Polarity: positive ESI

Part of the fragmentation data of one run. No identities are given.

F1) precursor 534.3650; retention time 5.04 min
s [33-100%]	534.3638
m [8-33%]	137.0734	308.1296
w [0-8%]	290.1180	420.2823	392.2855	266.1216	248.1080	138.0768	421.2816	516.3557	393.2873	152.0374	309.1377	498.3461	194.0446	147.0573	211.0730

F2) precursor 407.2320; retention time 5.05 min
s [33-100%]	407.2326	185.1358
m [8-33%]	93.0696	295.1778	345.2376	227.1451	117.0595	175.0764	390.2234	296.1897	266.9825	147.0541	93.0369	280.1376
w [0-8%]	155.0940	174.1064	313.1928	214.1007	167.9772	133.1116	267.1832	84.0485	93.1317	209.1191	121.0307	353.1678	170.0777	118.0839

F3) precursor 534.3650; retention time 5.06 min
s [33-100%]	534.3641
m [8-33%]	137.0735	308.1304
w [0-8%]	420.2826	392.2877	290.1215	421.2868	266.1187	248.1059	309.1337	516.3553	138.0787	249.0984	152.0385	194.0467	498.3395	517.3558

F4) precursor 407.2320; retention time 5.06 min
s [33-100%]	407.2341	338.8674	227.1480
m [8-33%]	241.1277	295.1816	347.1327	105.0732	201.1345	188.0882	175.0775	227.9431	143.9775	183.0902
w [0-8%]	211.1195	350.8408	390.0832	389.0794	167.9560	177.1202	265.9726	270.1404	276.0122	93.0685	166.0802	140.9767	184.9976	220.1290	222.9817

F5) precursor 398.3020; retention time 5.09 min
s [33-100%]	84.0496
m [8-33%]	102.0605	336.1739	129.0734	79.0581	97.1063	193.2256	138.0077	180.0854	199.0846	202.0787	147.0862	262.1385	325.2904
w [0-8%]	268.0707	115.0599	208.9958	199.1262	143.0528	144.0764	128.0647	166.0858	264.2746	91.0506	105.0736	143.0977	189.0500	95.0883

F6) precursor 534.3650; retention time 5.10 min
s [33-100%]	534.3633
m [8-33%]	137.0738	308.1305
w [0-8%]	290.1158	420.2834	392.2871	266.1169	138.0778	498.3340	152.0331	393.2872	421.2840	194.0496	248.1061	516.3491	309.1319	147.0580	267.1160

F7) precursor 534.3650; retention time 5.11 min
s [33-100%]	534.3663	137.0732
w [0-8%]	308.1303	420.2841	290.1209	392.2856	266.1222	138.0773	421.2863	291.1251	194.0478	152.0370	248.1050	516.3524	249.0953	218.0984	124.0462	498.3450

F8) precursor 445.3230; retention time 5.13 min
s [33-100%]	105.0739	145.1072	143.0914	131.0898	93.0736	183.1229	157.1049	133.1058	119.0900	91.0584	107.0891	197.1410	169.1082	95.0911	159.1252	77.0409	117.0756	129.0751
m [8-33%]	195.1195	223.1559	171.1232	185.1391	209.1413	155.0885	142.0829	167.0912	121.1052	128.0649

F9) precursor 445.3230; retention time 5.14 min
s [33-100%]	105.0730	145.1047	133.1064	93.0727	143.0899	157.1033	119.0914	183.1212	185.1363	91.0584	209.1399	171.1239	131.0900	169.1120	155.0887	77.0403	142.0800	129.0741	117.0761	181.1034
m [8-33%]	195.1215	95.0902	197.1324	167.0927	207.1224	159.1237	225.1722	107.0895

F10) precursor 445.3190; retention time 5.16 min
s [33-100%]	105.0731	145.1069	131.0899	119.0910	129.0735	91.0578	183.1232	93.0754	133.1060	95.0889	143.0905	195.1215	159.1216	169.1046	171.1239	157.1072	155.0900	117.0746	197.1387
m [8-33%]	209.1369	107.0914	144.0973	249.1727	181.1059	141.0739	207.1237	247.1521	79.0578

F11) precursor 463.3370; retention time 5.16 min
s [33-100%]	119.0900	145.1056	105.0746	183.1212	171.1242	157.1066	159.1222	91.0574	143.0907	95.0883	195.1268	181.1041	185.1444	197.1429	169.1061	107.0890	211.1556	93.0733
m [8-33%]	109.1047	77.0398	79.0569	196.1292	131.0896	133.1072	117.0751	113.0656	129.0788	155.0893

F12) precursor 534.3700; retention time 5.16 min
s [33-100%]	534.3676	137.0743
m [8-33%]	308.1292	420.2852
w [0-8%]	356.2522	392.2787	194.0478	248.1071	147.0653	474.8324	289.0932	399.7287	278.2026	211.1276	290.1226	458.8108	235.2910	526.1722	138.0852	462.2190	152.0262	240.2333	396.2947	459.8244	309.1121	468.2218	451.7925	205.1136
